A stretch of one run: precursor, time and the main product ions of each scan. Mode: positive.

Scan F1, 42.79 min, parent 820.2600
95.0857 2
104.1069 1
125.0001 2
176.9921 3
184.0735 75
185.0767 1
195.0030 100
196.0058 2
339.2915 1
563.2797 1
625.5196 9
626.5221 5
637.4839 1
647.5009 11
648.5058 5

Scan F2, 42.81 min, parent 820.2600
184.0255 12
194.9628 10
245.2434 1
355.1481 1
415.1579 1
496.4388 2
507.4046 2
542.0214 1
563.3251 3
575.6365 2
576.5946 1
599.5410 1
600.6542 3
601.6279 6
602.6660 7
603.6417 1
625.5831 31
626.5803 8
634.7010 4
635.6575 6
647.5637 100
648.5398 58
649.6183 1
665.6124 4
666.5607 2
733.6503 2
757.7245 1
760.6709 1
761.5577 3
785.4996 1
801.6211 6
802.6101 4
803.6224 2

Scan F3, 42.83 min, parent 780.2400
183.9399 6
280.9968 5
282.9829 7
299.0159 3
356.0862 3
357.0927 8
358.0898 3
359.0592 3
371.0909 4
372.1021 5
373.0629 13
374.0559 6
375.0664 4
430.0575 3
431.0367 11
432.1006 4
433.0621 6
445.2319 3
446.1977 3
447.0595 9
448.1287 4
449.1236 6
503.1653 3
504.2210 5
505.1689 15
506.1174 12
507.0961 20
521.1382 4
522.1134 3
523.1608 4
639.5240 6
721.6057 5
743.5015 4
745.0522 100
761.5737 3
762.6276 5

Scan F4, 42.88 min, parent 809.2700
184.0670 55
281.0447 13
282.9833 21
284.0717 18
343.2416 15
357.0443 21
358.0410 22
359.0794 14
372.0897 16
373.1218 33
374.1435 28
375.1567 20
430.2283 11
431.1639 26
432.0879 33
433.0734 27
434.1699 16
447.1530 21
448.0800 21
449.1117 18
450.1530 11
505.1288 37
506.0959 67
507.1034 46
508.1225 41
522.1832 15
623.5637 54
624.5382 83
637.5618 45
745.0660 20
746.2168 100
749.4607 17
750.6477 15
753.5740 11
790.6603 12
791.6388 22

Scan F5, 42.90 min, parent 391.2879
113.0373 35
141.1647 1
148.9702 96
166.9749 23
247.1697 1
259.8779 2
261.0579 18
279.1270 100
331.2526 1
373.3361 9
374.3801 2

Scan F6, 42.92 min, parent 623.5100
143.0728 9
145.1000 12
147.0893 9
157.0024 9
173.0842 11
183.1116 14
184.9915 16
195.1148 8
199.0911 11
201.0798 10
203.1856 9
209.0734 8
223.1227 10
239.1634 15
245.1309 8
267.1883 9
293.2357 10
313.1801 82
314.1673 13
321.2177 10
335.1454 9
337.2671 30
367.3261 23
493.4029 8
511.2918 24
525.4629 10
534.7086 8
549.3957 10
563.3859 39
565.3132 13
566.3036 12
567.3069 100
568.5123 9
578.2211 9
605.4374 70
606.5009 45

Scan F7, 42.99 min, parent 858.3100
207.9546 8
282.9639 7
402.3264 2
479.4956 2
575.5933 3
576.6197 2
597.6079 4
598.6193 4
599.5957 4
602.0851 3
615.6388 4
616.6981 2
649.5354 2
651.6441 13
672.6876 6
673.5687 100
674.5867 4
686.6422 2
691.6110 3
741.0779 5
758.5520 2
759.5967 3
760.7321 7
770.5328 22
771.5168 63
784.4841 3
797.5620 2
798.5542 4
799.5957 2
800.6863 2
813.8650 2
822.3778 7
826.5247 4
839.7723 4
840.7231 16
841.9036 2

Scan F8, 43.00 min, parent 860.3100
184.0722 4
207.9529 4
413.4239 5
562.3548 9
564.6172 5
575.5689 11
576.4123 5
578.5337 4
599.6833 6
600.6674 21
607.6123 5
615.6665 6
619.8529 4
652.6908 13
653.6458 9
661.5154 3
673.7194 5
674.6044 25
675.6477 100
684.5393 5
688.3094 4
693.5525 6
719.8566 3
730.3662 5
738.2150 6
761.3929 4
762.7230 4
772.4229 30
773.6429 55
800.6127 8
802.4366 30
820.6797 6
824.6455 6
841.7203 9
842.5835 29
843.5701 6

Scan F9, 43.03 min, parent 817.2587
179.0282 2
184.0475 13
198.8793 2
203.1352 2
219.1261 22
313.3283 2
355.2824 2
449.3194 2
483.1508 2
545.3689 2
559.3613 2
561.3995 2
576.0284 2
578.0961 2
599.5310 99
600.6271 100
612.5242 2
623.6422 3
631.7122 6
632.5804 9
644.3823 2
645.4889 6
688.4282 5
717.5642 2
742.5426 3
743.6799 3
744.5623 13
752.7067 2
757.2916 5
760.7002 3
771.4978 3
772.9987 2
798.7783 6
799.6960 3
800.7990 2
808.5468 2

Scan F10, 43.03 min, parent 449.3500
85.1092 21
86.1137 9
99.0640 19
141.0691 71
142.0694 52
143.0851 14
148.9891 2
150.0121 2
288.1090 3
289.2057 32
290.1406 89
291.0933 100
307.0993 6
308.1344 15
309.1517 18
313.2057 7
393.1713 1
431.2878 6
432.2670 1
433.1257 2

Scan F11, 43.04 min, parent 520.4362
123.0488 7
139.0540 6
169.1276 7
193.0600 7
211.1419 4
218.1287 5
227.1233 5
257.1868 6
268.2509 4
281.0777 37
282.0830 22
291.9243 7
303.2711 6
381.1320 6
390.3408 6
399.2233 5
400.1200 4
421.3433 14
432.5125 5
435.3270 5
446.3403 7
447.4124 33
448.3767 8
457.2467 25
458.3589 6
460.4742 21
461.2842 7
462.8578 6
475.3663 100
476.2416 4
492.2693 5
501.5510 11
502.4093 77
503.2998 55
504.1201 51
511.9780 5

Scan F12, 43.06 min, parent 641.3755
194.9457 100
281.0697 23
282.0543 25
283.1040 4
297.0848 28
297.9815 25
299.1487 7
300.1056 3
301.3713 4
339.2660 4
353.2506 2
355.1398 13
356.0814 14
357.0303 3
371.1185 13
372.1598 13
373.1106 6
374.0791 3
435.3531 2
455.4307 3
456.3150 5
511.2919 2
517.7888 3
543.4637 3
549.4331 3
565.3561 3
572.7827 3
578.1854 9
583.4277 6
591.4987 2
594.8445 2
596.1035 32
597.3846 3
622.5392 4
623.6531 10
624.5571 6

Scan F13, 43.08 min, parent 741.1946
181.1628 10
184.0257 40
295.0990 10
325.1812 8
348.2887 9
376.2962 8
421.3288 11
461.4620 13
463.1619 9
485.1748 12
503.3743 9
551.6626 11
553.4955 12
565.5200 10
581.7174 10
599.3920 10
600.6025 63
605.3191 16
607.4407 10
608.7081 9
611.4955 11
630.5748 15
642.8384 23
643.6953 37
655.0227 14
659.2926 10
680.7697 22
681.5498 32
682.5328 34
683.5483 17
696.5336 38
697.7201 10
711.5388 9
722.5265 60
723.5516 100
724.7487 21

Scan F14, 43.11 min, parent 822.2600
184.0468 41
185.0206 8
221.9044 6
355.1871 5
429.9055 7
459.2646 15
483.3225 11
496.5467 12
510.1881 5
565.4507 7
566.2748 5
575.7032 21
577.8450 6
578.6262 8
604.3879 19
619.7537 5
626.5634 6
628.4840 5
636.5859 10
637.6458 36
649.5474 61
650.6128 9
681.6122 6
699.5807 5
721.5065 5
734.5171 5
735.5133 5
740.6133 4
748.4430 5
759.7758 8
762.6857 12
763.6606 11
766.5267 14
787.4835 7
804.4104 100
805.2368 11

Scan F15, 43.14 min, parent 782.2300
183.9767 5
507.1717 1
564.2814 1
641.6351 1
722.5894 1
723.5369 1
747.2168 4
763.5458 1
764.5712 1
782.2314 100

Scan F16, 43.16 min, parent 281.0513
248.9885 1
265.0205 21
266.9997 6
281.0519 100

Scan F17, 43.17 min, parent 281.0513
105.0235 3
109.0670 2
113.1239 3
123.0638 5
137.1243 4
143.0978 2
149.1286 2
150.8461 4
165.2052 2
168.9855 3
175.0612 2
179.2143 2
181.2330 2
192.1770 3
193.1637 3
205.2234 2
206.0534 3
207.0066 4
209.1208 2
210.8717 2
219.1077 2
221.1527 6
223.2397 4
225.2011 3
235.2200 16
238.1685 2
239.1401 5
239.8512 3
245.2177 19
246.1779 5
251.2213 2
261.9840 10
263.1692 100
264.1471 6
265.0575 7
266.2770 3

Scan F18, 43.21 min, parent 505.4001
221.0517 12
222.9671 11
229.0822 3
237.8648 4
249.2198 4
281.0362 60
282.1044 35
283.0172 100
284.1170 9
299.0942 7
301.0172 7
322.1912 3
342.2730 3
343.1044 15
344.1252 5
357.2808 4
375.3467 6
387.3725 4
398.3089 3
411.2629 6
415.2373 8
416.1799 7
417.0715 36
418.0226 9
424.2888 8
429.1852 4
430.4162 5
442.4071 3
445.3164 11
459.3671 10
460.3985 55
487.5123 21
488.4455 8
489.2955 4
495.9630 4
496.8598 4

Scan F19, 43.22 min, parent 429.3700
149.0385 3
163.0420 14
165.0237 69
165.8125 1
175.0520 5
177.0210 3
179.0491 2
187.0187 1
189.0670 2
191.0289 4
201.0773 4
203.0809 2
205.0582 14
207.1077 1
215.0522 3
219.0860 7
233.1041 3
247.1230 2
261.2480 2
275.2221 2
289.1805 3
303.1994 3
317.2001 3
318.8659 5
331.3046 2
340.9942 100
341.9762 10
345.3020 2
359.1278 5
371.2401 2
373.2857 4
383.3163 2
385.3984 1
387.3646 1
401.3124 16
411.3545 22

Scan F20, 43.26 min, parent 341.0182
91.0576 1
95.0858 1
324.9873 39
326.9666 1
341.0184 100

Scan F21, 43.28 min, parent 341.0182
73.1080 3
97.0709 2
109.1046 2
111.1523 6
120.8540 3
123.1368 4
137.1140 4
153.0798 4
155.1814 2
177.1680 2
183.1225 2
184.8286 2
194.9986 2
207.0830 2
211.1722 1
225.1338 3
227.0943 2
237.2780 2
238.1767 2
255.1143 2
266.1096 4
267.2341 5
280.3199 3
281.3327 15
284.1166 2
285.2796 10
295.0870 11
296.1552 9
298.2658 2
299.3220 5
305.3169 5
322.2138 17
323.3171 36
324.9418 100
325.9885 24
327.1138 3

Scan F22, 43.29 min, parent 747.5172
97.8997 3
115.0898 4
158.8960 3
163.8279 3
184.0733 100
185.0772 11
306.2880 3
327.9037 4
333.6876 3
341.0197 4
359.8358 3
364.2726 4
430.8206 3
447.3348 4
463.2157 4
485.2399 3
532.2993 3
629.1830 3
649.5193 5

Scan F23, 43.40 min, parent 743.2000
182.0806 8
184.0699 12
194.9214 37
287.1081 8
379.3994 10
382.1574 42
383.1450 22
407.3028 9
409.2312 7
433.3607 8
458.4384 8
460.5138 10
473.3596 13
549.4513 33
556.0802 9
571.4160 14
586.7274 7
601.5420 28
602.5294 100
603.1589 10
643.8823 10
644.5720 10
645.5868 45
655.7557 8
680.7263 15
683.5664 45
684.6951 35
685.4084 10
687.5497 7
698.5072 21
706.9309 9
708.7529 7
712.6447 7
724.5885 38
725.6548 83
726.4702 16

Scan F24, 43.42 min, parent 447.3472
99.0733 13
141.0611 54
148.9355 3
289.0705 100
289.7289 2
307.1360 16

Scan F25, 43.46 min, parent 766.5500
97.0651 3
100.1122 6
106.1219 2
184.0735 100
192.0014 3
222.8410 3
308.2933 4
325.1050 2
333.3651 2
399.1856 3
549.4870 19
625.5219 8
642.1478 2
671.3359 2
760.8621 3

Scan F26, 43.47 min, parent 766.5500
184.0270 17
291.2303 4
341.3483 5
361.3570 4
385.2864 3
388.2940 8
390.0001 4
405.4404 5
406.3076 8
437.2762 40
464.5434 4
467.3806 4
526.2762 4
529.3823 4
548.7001 5
549.5238 100
580.7513 6
581.6903 12
624.4478 5
625.5891 73
636.3920 7
637.3964 3
668.3397 8
669.3219 5
678.4669 4
703.5883 14
705.3162 7
706.4818 4
707.6075 12
708.4507 7
720.5640 5
731.5518 5
748.4872 39
749.5916 22
750.4125 4
751.3911 4

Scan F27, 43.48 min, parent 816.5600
184.0477 19
198.9676 5
307.3412 4
313.3333 3
355.1073 2
378.2932 4
379.3466 2
477.3499 2
485.2340 4
488.2862 4
513.5441 5
560.1967 2
599.6002 73
600.4908 3
614.9270 4
627.4291 3
628.6465 3
629.5221 5
630.7345 13
631.5829 100
632.5903 5
641.5615 2
643.9730 7
645.6737 10
675.6400 3
676.6112 3
684.5649 2
694.8822 2
697.2201 3
719.0641 3
742.5548 2
745.5587 2
760.5365 3
781.6654 2
798.5652 13
799.7411 10

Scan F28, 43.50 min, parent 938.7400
281.0206 8
344.9638 23
358.1904 8
363.2079 12
446.6709 17
449.3156 10
472.3557 12
484.4446 8
549.1324 14
602.4556 11
621.5468 9
646.5679 8
647.5554 9
653.3281 9
665.5757 8
675.5028 8
700.6196 8
702.5353 15
753.5284 9
756.6868 33
763.6628 8
791.3895 10
792.6559 47
793.6150 26
795.8002 11
818.6992 23
819.5785 15
823.9281 11
851.5612 39
854.4745 18
878.6904 39
880.6023 14
903.5945 8
920.7177 100
921.4491 16
922.2732 24

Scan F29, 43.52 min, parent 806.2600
184.1494 5
267.1647 9
268.0553 6
281.1287 25
282.1853 13
283.0845 13
297.1952 13
298.9751 5
343.0931 4
355.2211 18
356.1536 13
357.1923 11
371.0787 35
372.1169 27
373.1348 23
388.9885 7
429.1586 23
430.1649 14
431.1766 43
445.1525 26
446.3803 15
447.2251 34
503.1444 31
504.2313 21
505.1725 100
519.2006 9
520.1816 7
521.2527 18
588.4830 4
595.0566 8
620.6560 4
621.6339 4
727.2878 6
742.6327 13
743.3008 58
788.5063 7

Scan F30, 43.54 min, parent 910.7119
283.0276 6
317.9652 5
357.1992 7
432.0549 6
508.3686 5
550.4894 5
581.2991 6
600.7460 6
604.5139 6
626.1603 7
635.5884 6
648.6377 17
649.5747 21
650.6335 46
703.6207 5
725.6483 14
727.5676 8
735.1581 6
744.2095 6
756.6748 11
766.1586 7
769.5734 7
774.5096 7
791.5255 100
792.4410 27
823.6222 26
824.5752 18
825.5798 22
836.3590 7
837.4930 6
847.5488 10
850.7074 5
851.6277 11
852.6432 6
892.4368 24
893.6113 27

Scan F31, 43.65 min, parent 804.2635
184.0899 5
207.0997 2
221.0579 2
223.1089 7
265.0603 2
267.0635 9
281.0277 42
297.0622 21
299.1100 1
340.9901 15
355.0424 35
371.0488 55
385.3529 2
386.3309 1
389.1779 6
418.3437 1
429.1490 60
445.1899 46
501.7491 2
503.1225 100
519.1835 23
523.4589 1
593.1658 2
605.8136 2
619.6851 5
631.4449 2
705.7537 2
725.1892 4
739.1274 1
739.8685 3
741.1458 78
742.1840 2
745.7150 2
785.6642 2
786.7008 5
787.6555 2

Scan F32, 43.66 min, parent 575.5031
121.1361 5
123.0385 11
131.0911 4
133.0710 7
135.0639 11
137.1635 10
147.0387 6
149.0681 12
161.1332 10
163.1022 14
165.1543 7
175.0872 17
177.1178 9
179.0970 4
185.0889 4
189.1255 12
191.2114 4
201.1609 4
203.1540 5
221.1775 8
235.1830 7
237.1899 8
239.2452 68
245.1771 24
249.2693 6
263.1998 99
265.2783 6
297.3375 5
301.3066 8
313.3177 8
319.2217 100
335.3506 4
501.4950 31
515.5314 4
519.6140 11
557.4528 11

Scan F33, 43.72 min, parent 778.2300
184.0327 24
223.0387 3
267.1472 4
281.1073 9
282.0365 6
283.0602 5
297.0744 3
298.1555 2
299.1152 5
343.0893 4
355.0892 12
356.1141 6
357.1640 6
371.0797 7
372.1115 9
373.1744 6
389.1559 4
390.1443 3
429.2403 8
430.1449 5
431.1538 15
445.2300 9
446.2065 6
447.1787 11
503.1448 12
504.2195 12
505.1158 34
519.3047 4
520.2583 6
521.1637 13
637.5353 9
727.3864 4
742.4561 17
743.1913 100
743.9087 3
759.8306 3

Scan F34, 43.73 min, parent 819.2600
107.9333 4
154.9391 3
184.0733 30
195.0028 100
198.9745 16
215.8716 4
223.9921 3
268.8950 4
319.6805 3
340.2129 3
361.7568 4
467.2589 4
575.5048 6
602.5283 9
618.7939 3
625.5245 7
647.4930 14
647.6900 5
687.8517 4
699.9884 3
703.4928 4
717.3718 3

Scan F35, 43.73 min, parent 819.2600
184.1000 2
194.9733 8
198.9877 1
425.2722 1
463.3568 2
536.4477 1
575.6667 29
576.3270 1
599.4830 1
601.5898 38
602.5674 53
624.7262 1
625.6706 6
633.7313 8
634.6729 18
642.6808 1
645.5632 1
647.5566 100
648.6169 3
665.7025 4
728.7294 1
731.5674 1
738.6113 1
744.7120 1
758.8890 1
759.7402 2
760.6752 1
773.5198 1
774.6016 3
800.6691 2
801.6658 3
802.5737 3

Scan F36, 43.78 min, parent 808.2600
184.0404 22
281.0358 4
282.1470 3
283.1048 4
357.1413 4
357.9515 2
371.0736 5
372.1375 2
373.1697 6
374.1845 2
375.1299 3
431.0542 5
432.0994 2
433.0676 5
445.3777 2
446.1617 2
447.2007 5
448.1952 2
449.1916 3
505.2102 6
506.1283 4
507.1192 7
621.6417 2
622.6930 4
623.5436 100
624.6233 2
667.5980 9
720.4291 5
721.6176 3
733.6359 2
744.2661 3
745.2869 19
748.6472 4
749.5699 5
789.6306 9
790.6644 13

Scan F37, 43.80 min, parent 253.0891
69.0085 2
95.0812 3
105.1262 1
111.0993 2
112.9710 2
123.1468 1
125.1302 1
139.1085 3
141.1095 2
147.0977 4
149.1465 1
151.1231 8
153.1317 2
155.1122 3
157.1064 1
159.1052 2
161.1134 4
168.9838 6
175.0752 3
177.2069 5
178.9738 4
181.1001 2
182.1561 2
183.1498 3
193.0606 19
194.1409 2
195.0231 77
197.1295 7
197.9041 2
207.2580 8
210.9656 100
217.1237 24
225.0791 2
235.1534 98
236.0914 4

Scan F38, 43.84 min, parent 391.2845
113.0622 31
141.1174 1
148.9527 100
166.9749 22
260.9746 23
279.0928 97
279.8656 2
292.2841 1
331.1740 2
346.1093 2
355.3552 1
373.2088 7
374.2014 3

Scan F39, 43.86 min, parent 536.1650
147.0658 3
149.0450 54
167.0554 14
221.0845 11
223.0636 11
225.0431 4
239.0956 6
281.0515 77
283.0292 1
297.0812 1
299.0622 100
326.9656 5
341.0185 9
344.9767 23
355.0705 2
359.0291 17
415.0372 46
503.1060 2

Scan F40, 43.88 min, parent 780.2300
100.1130 2
125.0001 4
129.0554 1
146.9823 4
184.0735 100
185.0772 13
186.0778 3
220.1476 1
367.8509 1
393.3004 3
575.4975 2
588.5722 1
597.4896 3
625.3835 1
625.6353 1

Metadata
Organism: Mus musculus
Mass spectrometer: LTQ Orbitrap Velos
Sample: method: lipidomics LC-MS/MS positive mode, LTQ Orbitrap Velos; material: lung; time: 1 days
Data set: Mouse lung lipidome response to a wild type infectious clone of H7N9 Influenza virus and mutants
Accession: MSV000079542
